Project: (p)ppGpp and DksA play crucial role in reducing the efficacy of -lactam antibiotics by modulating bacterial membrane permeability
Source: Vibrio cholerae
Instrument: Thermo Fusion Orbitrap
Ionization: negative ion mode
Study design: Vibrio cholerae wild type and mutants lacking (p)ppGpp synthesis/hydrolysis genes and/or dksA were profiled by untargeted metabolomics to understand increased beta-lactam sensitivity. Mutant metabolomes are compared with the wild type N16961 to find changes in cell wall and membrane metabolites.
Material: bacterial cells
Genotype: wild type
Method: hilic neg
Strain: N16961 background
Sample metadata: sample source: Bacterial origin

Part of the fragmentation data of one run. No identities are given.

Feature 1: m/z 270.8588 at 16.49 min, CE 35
125.8701:100%
59.0133:100%
168.7981:86%
142.0684:86%
256.9279:85%
132.0137:76%

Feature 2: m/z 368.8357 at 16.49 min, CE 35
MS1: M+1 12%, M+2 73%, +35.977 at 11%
59.0134:100%
132.9457:92%
150.0002:76%
149.9875:74%
184.8701:67%
327.8976:64%
233.8008:63%
98.9283:60%
76.0260:60%
109.0108:59%

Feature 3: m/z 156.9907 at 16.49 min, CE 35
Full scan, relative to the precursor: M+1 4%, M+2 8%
59.0135:100%

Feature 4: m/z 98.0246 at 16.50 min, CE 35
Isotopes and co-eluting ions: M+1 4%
98.0241:100%
60.9926:97%

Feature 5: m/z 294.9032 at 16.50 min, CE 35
59.0135:100%
185.9151:12%
118.0393:10%
132.0313:10%

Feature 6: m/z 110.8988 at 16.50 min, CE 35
97.8603:100%
79.8725:95%
88.1145:91%

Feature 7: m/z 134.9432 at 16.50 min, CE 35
59.0134:100%
99.9252:90%
97.8649:49%
55.8966:48%
57.0653:41%
111.1500:38%

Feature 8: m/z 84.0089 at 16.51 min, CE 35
69.8146:100%
60.9849:94%
72.4714:91%
51.5333:91%
55.9236:90%

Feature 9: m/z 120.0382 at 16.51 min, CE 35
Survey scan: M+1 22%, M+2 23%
59.0135:100%
60.0168:14%

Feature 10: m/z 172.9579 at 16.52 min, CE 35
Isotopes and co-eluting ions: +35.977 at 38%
154.9471:100%
93.5655:48%
69.1108:46%
134.2443:44%
76.1285:43%
151.2622:40%
66.1172:39%
62.0672:37%
70.0183:34%

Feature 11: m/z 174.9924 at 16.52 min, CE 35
59.0135:100%
150.0029:22%
123.7828:19%
149.9963:19%
123.2662:17%
78.3855:17%
69.6878:16%

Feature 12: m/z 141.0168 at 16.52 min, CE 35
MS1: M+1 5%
59.0135:100%

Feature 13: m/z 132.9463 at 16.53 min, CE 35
59.0136:100%
125.7569:21%
97.2544:20%
113.5974:20%
131.1497:19%
100.3497:18%
50.5380:17%
102.4611:17%
53.0831:16%

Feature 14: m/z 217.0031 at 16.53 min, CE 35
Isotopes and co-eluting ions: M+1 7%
59.0135:100%
174.9919:31%
217.0022:9%
159.5912:7%
100.4978:6%
208.3868:6%
58.3258:6%
51.2957:5%
70.1310:5%
112.2568:5%

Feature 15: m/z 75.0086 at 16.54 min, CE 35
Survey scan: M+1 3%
75.0083:100%
61.3476:26%
61.0575:25%
63.2359:25%
53.0154:23%
70.3721:23%

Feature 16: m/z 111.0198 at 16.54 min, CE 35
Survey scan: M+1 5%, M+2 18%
111.0198:100%
56.0898:46%
100.4152:45%
63.7364:44%
68.0665:43%

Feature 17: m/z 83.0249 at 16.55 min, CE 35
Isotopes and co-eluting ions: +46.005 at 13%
65.0140:100%
52.4087:95%
69.8814:87%
54.8189:86%

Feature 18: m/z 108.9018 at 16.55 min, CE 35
67.0297:100%
90.1448:95%
60.5942:79%

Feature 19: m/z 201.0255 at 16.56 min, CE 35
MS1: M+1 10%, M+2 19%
59.0135:100%
173.5431:38%
105.8439:19%
156.0514:19%
54.2786:18%
162.4607:18%
140.0688:18%
166.7202:18%
81.3631:17%
72.7852:17%

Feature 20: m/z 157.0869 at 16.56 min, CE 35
59.0135:100%

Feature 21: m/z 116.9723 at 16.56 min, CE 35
59.0134:100%
99.9254:32%
56.9716:24%
73.0290:24%

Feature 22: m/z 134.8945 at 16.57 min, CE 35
134.8942:100%
99.9252:48%
59.0134:47%
97.9243:27%
84.0373:26%
79.0198:23%

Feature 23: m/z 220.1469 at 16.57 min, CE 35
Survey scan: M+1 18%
220.1464:100%
205.1231:48%
148.0525:29%
59.0133:18%
79.9247:16%
166.9836:15%
51.0821:15%

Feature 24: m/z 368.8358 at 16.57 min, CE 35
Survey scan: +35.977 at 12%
151.0616:100%
59.0134:91%
81.0888:78%
222.0654:77%
103.9821:77%
75.9187:75%
288.0491:72%
305.2440:67%

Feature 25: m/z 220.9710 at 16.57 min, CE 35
59.0134:100%
166.9833:73%
205.1233:65%
146.9747:58%
195.0792:58%
121.8760:51%
70.0296:47%
57.9402:45%

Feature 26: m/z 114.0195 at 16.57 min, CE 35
87.1758:100%
60.3966:81%
80.0017:74%
97.5482:72%
74.1810:70%

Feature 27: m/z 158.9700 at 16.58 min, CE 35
59.0135:100%
61.0175:5%

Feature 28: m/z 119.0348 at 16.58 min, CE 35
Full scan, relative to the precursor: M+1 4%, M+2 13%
59.0135:100%

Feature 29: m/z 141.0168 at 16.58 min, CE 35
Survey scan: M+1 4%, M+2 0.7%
59.0135:100%

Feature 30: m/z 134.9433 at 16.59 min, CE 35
65.7985:100%
59.0134:87%
54.1669:83%
53.6444:78%
